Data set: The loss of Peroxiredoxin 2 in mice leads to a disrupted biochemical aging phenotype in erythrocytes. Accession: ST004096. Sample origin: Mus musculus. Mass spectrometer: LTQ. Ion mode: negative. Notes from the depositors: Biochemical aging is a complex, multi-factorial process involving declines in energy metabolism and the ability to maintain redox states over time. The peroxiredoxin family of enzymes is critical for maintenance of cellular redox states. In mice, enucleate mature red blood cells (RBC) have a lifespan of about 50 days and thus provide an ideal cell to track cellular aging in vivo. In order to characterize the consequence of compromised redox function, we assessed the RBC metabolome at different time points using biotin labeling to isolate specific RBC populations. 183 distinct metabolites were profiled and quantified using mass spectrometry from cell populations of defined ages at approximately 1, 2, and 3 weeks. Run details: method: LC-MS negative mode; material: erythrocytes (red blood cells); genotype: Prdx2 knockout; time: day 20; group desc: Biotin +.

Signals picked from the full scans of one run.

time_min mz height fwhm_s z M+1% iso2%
6.06 680.6 6.5e3 10 - - -
6.06 408.7 4.4e3 3 - - -
6.06 400.0 4.1e3 4 - - -
6.06 202.2 3.9e3 12 - - -
6.06 862.4 3.8e3 4 - - -
6.06 321.4 3.8e3 10 - - -
6.06 371.3 3.8e3 13 - - -
6.06 246.2 3.4e3 9 - - -
6.06 562.5 2.9e3 5 - - -
6.06 843.2 2.6e3 5 - - -
6.06 440.8 2.5e3 5 - - -
6.06 304.4 1.9e3 6 - - -
6.07 452.3 6.3e3 3 - - -
6.07 584.4 5.7e3 2 - - -
6.07 386.7 3.7e3 4 - - -
6.07 384.6 2.8e3 3 - - -
6.08 872.9 1.2e4 3 - - -
6.08 127.2 8.7e3 38 - - -
6.08 677.9 7.6e3 3 - - -
6.08 326.5 6.8e3 6 - - -
6.08 397.7 6.4e3 3 - - -
6.08 392.9 6.3e3 8 - - -
6.08 232.2 6.0e3 27 - - -
6.08 208.2 5.0e3 27 - - -
6.08 694.5 4.8e3 3 - - -
6.08 688.6 4.3e3 9 - - -
6.08 342.4 4.1e3 7 - - -
6.08 453.5 3.8e3 4 - - -
6.08 709.9 3.8e3 7 - - -
6.08 391.1 3.5e3 3 - - -
6.08 597.2 3.3e3 3 - - -
6.08 695.9 3.2e3 3 - - -
6.08 394.4 3.0e3 3 - - -
6.08 449.4 2.6e3 14 - - -
6.09 479.5 9.8e3 4 - - -
6.09 174.1 7.3e3 28 - - -
6.09 610.2 6.2e3 3 - - -
6.09 428.5 5.1e3 10 - - -
6.09 582.0 4.6e3 2 - - -
6.09 707.5 4.1e3 8 - - -
6.09 240.3 3.7e3 10 - - -
6.09 424.4 2.5e3 11 - - -
6.09 692.0 1.2e4 4 - - -
6.09 802.4 1.0e4 11 - - -
6.09 162.2 9.1e3 49 - - -
6.09 714.5 4.5e3 2 - - -
6.09 680.8 3.5e3 2 - - -
6.09 426.6 2.7e3 6 - - -
6.10 352.8 1.2e4 6 - - -
6.10 372.7 8.1e3 6 - - -
6.10 474.6 8.0e3 3 - - -
6.10 821.1 6.2e3 2 - - -
6.10 360.4 5.5e3 5 - - -
6.10 787.5 5.4e3 3 - - -
6.10 751.5 5.4e3 8 - - -
6.10 276.4 4.8e3 6 - - -
6.10 706.7 4.8e3 2 - - -
6.10 237.2 4.0e3 6 - - -
6.10 140.3 3.7e3 12 - - -
6.10 356.2 3.4e3 6 - - -
6.10 435.3 2.2e3 8 - - -
6.10 745.7 1.7e3 2 - - -
6.11 518.6 8.7e3 12 - - -
6.11 888.9 8.0e3 9 1 84 -
6.11 635.7 7.6e3 3 - - -
6.11 120.2 7.5e3 54 - - -
6.11 857.2 5.5e3 3 - - -
6.11 142.3 4.6e3 16 - - -
6.11 265.3 4.4e3 5 - - -
6.11 451.4 2.7e3 17 - - -
6.11 288.3 2.3e3 5 - - -
6.11 377.3 2.3e3 3 - - -
6.11 362.6 2.0e3 3 - - -
6.11 690.8 7.9e3 5 - - -
6.11 777.4 7.5e3 3 - - -
6.11 847.8 5.6e3 3 - - -
6.11 902.8 5.6e3 6 - - -
6.11 268.5 3.6e3 6 - - -
6.11 504.4 3.4e3 4 - - -
6.11 672.7 2.4e3 3 - - -
6.12 271.3 9.5e3 13 - - -
6.12 748.5 8.7e3 17 - - -
6.12 399.6 6.6e3 7 - - -
6.12 355.2 6.3e3 3 - - -
6.12 170.2 5.0e3 24 - - -
6.12 357.4 4.0e3 4 - - -
6.12 841.5 3.9e3 6 - - -
6.12 651.7 3.9e3 4 - - -
6.12 695.5 3.0e3 3 - - -
6.12 810.0 2.8e3 4 - - -
6.12 217.3 2.6e3 3 - - -
6.12 682.9 2.5e3 4 - - -
6.13 398.8 1.1e4 13 - - -
6.13 860.0 7.6e3 14 1 85 -
6.13 286.4 5.4e3 12 - - -
6.13 442.7 4.7e3 4 - - -
6.13 882.3 4.6e3 3 - - -
6.13 464.6 3.4e3 3 - - -
6.13 337.4 3.0e3 10 - - -
6.13 491.3 3.0e3 3 - - -
6.13 697.4 2.0e3 3 - - -
6.14 846.1 1.1e4 3 - - -
6.14 131.2 1.0e4 51 - - -
6.14 638.6 8.5e3 4 - - -
6.14 366.6 4.9e3 3 - - -
6.14 798.5 3.9e3 5 - - -
6.14 710.3 3.8e3 3 - - -
6.14 592.7 3.5e3 12 - - -
6.14 665.9 3.4e3 13 - - -
6.14 617.5 2.0e3 4 - - -
6.14 506.2 1.1e4 8 - - -
6.14 750.5 9.6e3 5 - - -
6.14 806.2 8.8e3 9 - - -
6.14 877.6 7.4e3 7 - - -
6.14 679.8 7.4e3 5 - - -
6.14 156.3 6.8e3 2 - - -
6.14 594.7 5.7e3 3 - - -
6.14 776.3 5.0e3 6 - - -
6.14 688.0 4.9e3 4 - - -
6.14 903.8 3.6e3 7 - - -
6.14 752.5 3.5e3 4 - - -
6.14 218.3 3.4e3 4 - - -
6.14 854.2 3.2e3 4 - - -
6.14 263.3 3.0e3 3 - - -
6.14 416.1 2.8e3 5 - - -
6.14 412.5 2.6e3 3 - - -
6.14 907.9 2.1e3 7 - - -
6.15 373.2 9.6e3 6 - - -
6.15 352.4 9.1e3 3 - - -
6.15 803.5 6.2e3 17 - - -
6.15 724.2 6.1e3 3 - - -
6.15 749.5 5.7e3 6 - - -
6.15 203.1 5.3e3 6 - - -
6.15 666.6 4.2e3 12 - - -
6.15 273.3 3.3e3 15 - - -
6.15 394.0 3.0e3 5 - - -
6.15 478.5 2.9e3 2 - - -
6.15 482.5 2.8e3 6 - - -
6.15 714.3 2.6e3 3 - - -
6.15 615.5 2.6e3 9 - - -
6.15 380.4 2.3e3 10 - - -
6.16 821.4 9.5e3 8 - - -
6.16 846.5 7.9e3 3 - - -
6.16 298.4 6.8e3 9 - - -
6.16 441.3 5.4e3 5 - - -
6.16 520.5 4.1e3 6 - - -
6.16 694.7 3.7e3 10 - - -
6.16 387.2 3.5e3 3 - - -
6.16 863.4 3.3e3 11 - - -
6.16 733.6 3.3e3 6 - - -
6.16 815.6 3.0e3 5 - - -
6.16 302.4 2.9e3 6 - - -
6.16 430.6 2.8e3 4 - - -
6.16 322.4 2.3e3 2 - - -
6.16 644.6 8.6e3 22 - - -
6.16 328.6 7.2e3 4 - - -
6.16 463.7 5.5e3 7 - - -
6.16 636.7 4.0e3 3 - - -
6.16 358.3 3.9e3 3 - - -
6.16 900.8 3.7e3 3 - - -
6.16 224.2 3.3e3 11 - - -
6.16 512.4 2.3e3 4 - - -
6.16 386.3 2.1e3 3 - - -
6.17 630.9 9.9e3 4 - - -
6.17 859.4 9.3e3 7 - - -
6.17 353.2 8.3e3 7 - - -
6.17 858.1 8.0e3 5 - - -
6.17 623.8 3.5e3 5 - - -
6.17 218.2 3.3e3 9 - - -
6.17 535.8 1.9e3 5 - - -
6.18 689.5 6.6e3 7 - - -
6.18 662.8 5.6e3 10 - - -
6.18 315.5 5.4e3 2 - - -
6.18 881.2 4.3e3 3 - - -
6.18 724.6 3.7e3 7 - - -
6.18 562.6 2.9e3 9 - - -
6.18 455.5 2.9e3 3 - - -
6.18 619.7 2.8e3 8 - - -
6.18 627.4 2.8e3 13 - - -
6.18 462.4 2.6e3 11 - - -
6.18 667.8 2.6e3 7 - - -
6.18 387.9 2.3e3 3 - - -
6.18 492.9 2.0e3 3 - - -
6.18 682.4 1.9e3 3 - - -
6.19 396.8 7.7e3 5 - - -
6.19 374.3 6.7e3 4 - - -
6.19 861.7 6.6e3 16 - - -
6.19 862.4 5.6e3 7 - - -
6.19 888.1 4.7e3 7 - - -
6.19 915.7 3.9e3 14 - - -
6.19 217.0 3.5e3 7 - - -
6.19 444.1 3.2e3 6 - - -
6.19 432.5 2.5e3 5 - - -
6.19 871.2 1.1e4 13 - - -
6.19 901.7 1.0e4 8 1 65 -
6.19 526.2 1.0e4 2 - - -
6.19 423.3 9.9e3 2 - - -
6.19 419.6 7.1e3 3 - - -
6.19 774.5 6.7e3 4 - - -
6.19 400.9 6.7e3 3 - - -
